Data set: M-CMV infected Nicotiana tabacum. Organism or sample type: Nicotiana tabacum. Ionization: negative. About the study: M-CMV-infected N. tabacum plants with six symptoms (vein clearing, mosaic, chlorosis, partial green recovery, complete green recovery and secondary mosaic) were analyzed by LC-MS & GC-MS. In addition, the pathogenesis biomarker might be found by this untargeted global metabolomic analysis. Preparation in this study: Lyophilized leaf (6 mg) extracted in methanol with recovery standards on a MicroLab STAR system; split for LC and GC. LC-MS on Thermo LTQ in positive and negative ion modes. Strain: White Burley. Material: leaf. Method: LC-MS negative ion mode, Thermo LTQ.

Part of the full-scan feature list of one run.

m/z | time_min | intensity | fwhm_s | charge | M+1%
302.1 | 1.18 | 1.3e3 | 2 | - | -
467.2 | 1.18 | 1.1e3 | 2 | - | -
317.4 | 1.18 | 8.9e2 | 11 | - | -
303.2 | 1.18 | 8.3e2 | 2 | - | -
258.1 | 1.18 | 7.8e2 | 2 | - | -
316.1 | 1.18 | 5.7e2 | 3 | - | -
445.3 | 1.18 | 5.3e2 | 3 | 1 | 43
240.0 | 1.18 | 5.0e2 | 9 | - | -
225.9 | 1.21 | 2.4e3 | 3 | - | -
86.3 | 1.21 | 9.5e2 | 12 | - | -
196.1 | 1.22 | 8.4e2 | 6 | - | -
443.2 | 1.22 | 6.2e2 | 3 | - | -
236.1 | 1.22 | 5.6e2 | 7 | - | -
467.3 | 1.24 | 9.4e2 | 3 | - | -
288.0 | 1.25 | 7.0e2 | 4 | - | -
274.0 | 1.26 | 2.4e3 | 3 | 1 | 22
282.2 | 1.26 | 1.2e3 | 4 | - | -
380.1 | 1.26 | 7.7e2 | 3 | - | -
259.1 | 1.26 | 7.6e2 | 8 | - | -
258.2 | 1.26 | 7.1e2 | 5 | - | -
437.2 | 1.26 | 6.2e2 | 4 | - | -
317.4 | 1.26 | 6.2e2 | 7 | - | -
433.1 | 1.27 | 3.2e3 | 2 | 1 | 22
216.2 | 1.27 | 2.2e3 | 2 | - | -
503.0 | 1.27 | 1.9e3 | 4 | 1 | 23
459.0 | 1.27 | 1.9e3 | 2 | 1 | 26
173.0 | 1.28 | 2.5e3 | 3 | - | -
373.2 | 1.28 | 1.4e3 | 3 | 1 | 30
463.2 | 1.28 | 5.2e2 | 2 | - | -
297.2 | 1.29 | 3.4e3 | 2 | 1 | 19
118.2 | 1.29 | 1.4e3 | 19 | - | -
108.1 | 1.29 | 1.3e3 | 3 | - | -
467.2 | 1.30 | 1.2e3 | 2 | 1 | 39
337.1 | 1.30 | 8.2e2 | 3 | - | -
610.4 | 1.30 | 5.3e2 | 6 | - | -
270.1 | 1.30 | 1.5e3 | 3 | - | -
300.1 | 1.31 | 4.8e3 | 2 | 1 | 25
271.1 | 1.31 | 6.3e2 | 6 | - | -
170.1 | 1.32 | 4.5e3 | 3 | - | -
361.1 | 1.33 | 4.3e3 | 2 | 1 | 17
611.2 | 1.33 | 1.3e3 | 4 | - | -
142.1 | 1.33 | 1.2e3 | 6 | - | -
353.2 | 1.33 | 8.1e2 | 3 | 1 | 27
502.4 | 1.33 | 6.0e2 | 2 | - | -
314.2 | 1.34 | 7.7e2 | 6 | - | -
421.3 | 1.34 | 7.6e2 | 2 | 1 | 19
311.1 | 1.35 | 1.6e3 | 3 | 1 | 27
385.1 | 1.35 | 6.3e2 | 2 | - | -
509.2 | 1.36 | 3.9e3 | 1 | 1 | 29
261.0 | 1.36 | 2.2e3 | 2 | - | -
217.2 | 1.36 | 2.1e3 | 4 | - | -
327.2 | 1.36 | 2.0e3 | 4 | - | -
525.2 | 1.36 | 1.6e3 | 1 | 1 | 27
286.2 | 1.36 | 8.6e2 | 3 | - | -
287.1 | 1.36 | 7.1e2 | 5 | - | -
419.2 | 1.36 | 6.0e2 | 6 | - | -
356.7 | 1.36 | 5.8e2 | 4 | - | -
399.2 | 1.37 | 4.0e3 | 1 | 1 | 37
342.9 | 1.37 | 3.1e3 | 3 | - | -
234.2 | 1.37 | 3.1e3 | 2 | - | -
327.0 | 1.37 | 2.3e3 | 2 | - | -
478.0 | 1.37 | 2.2e3 | 2 | 1 | 18
224.1 | 1.37 | 2.0e3 | 2 | - | -
194.1 | 1.37 | 1.7e3 | 3 | - | -
342.2 | 1.37 | 1.6e3 | 2 | - | -
489.1 | 1.37 | 1.5e3 | 2 | 1 | 35
533.1 | 1.37 | 1.4e3 | 1 | 1 | 30
315.1 | 1.37 | 1.3e3 | 2 | - | -
328.2 | 1.37 | 1.0e3 | 3 | - | -
303.1 | 1.37 | 9.4e2 | 2 | - | -
769.3 | 1.37 | 7.0e2 | 2 | - | -
304.3 | 1.38 | 1.2e3 | 3 | - | -
415.3 | 1.38 | 8.1e2 | 2 | 1 | 26
549.1 | 1.38 | 6.8e2 | 4 | - | -
477.3 | 1.38 | 5.9e2 | 4 | - | -
278.3 | 1.38 | 5.2e2 | 25 | - | -
205.1 | 1.39 | 2.9e3 | 2 | - | -
309.2 | 1.39 | 1.5e3 | 2 | - | -
251.1 | 1.39 | 1.2e3 | 3 | - | -
423.2 | 1.39 | 8.6e2 | 3 | - | -
481.3 | 1.39 | 8.4e2 | 2 | - | -
365.4 | 1.39 | 6.7e2 | 2 | - | -
597.6 | 1.39 | 6.3e2 | 4 | - | -
366.3 | 1.39 | 5.5e2 | 2 | - | -
220.1 | 1.40 | 2.2e3 | 3 | - | -
249.1 | 1.40 | 2.1e3 | 3 | - | -
222.2 | 1.40 | 1.5e3 | 4 | - | -
320.2 | 1.40 | 1.0e3 | 2 | - | -
324.1 | 1.40 | 6.7e2 | 3 | - | -
381.2 | 1.40 | 5.2e2 | 5 | - | -
273.1 | 1.40 | 6.2e2 | 2 | - | -
341.1 | 1.41 | 3.7e3 | 2 | - | -
257.1 | 1.41 | 8.1e2 | 4 | - | -
317.4 | 1.41 | 7.0e2 | 11 | - | -
193.0 | 1.42 | 4.5e3 | 4 | - | -
192.1 | 1.42 | 2.0e3 | 5 | - | -
323.2 | 1.42 | 1.8e3 | 3 | - | -
400.9 | 1.42 | 1.3e3 | 1 | - | -
439.2 | 1.42 | 1.0e3 | 2 | - | -
316.2 | 1.42 | 8.6e2 | 4 | - | -
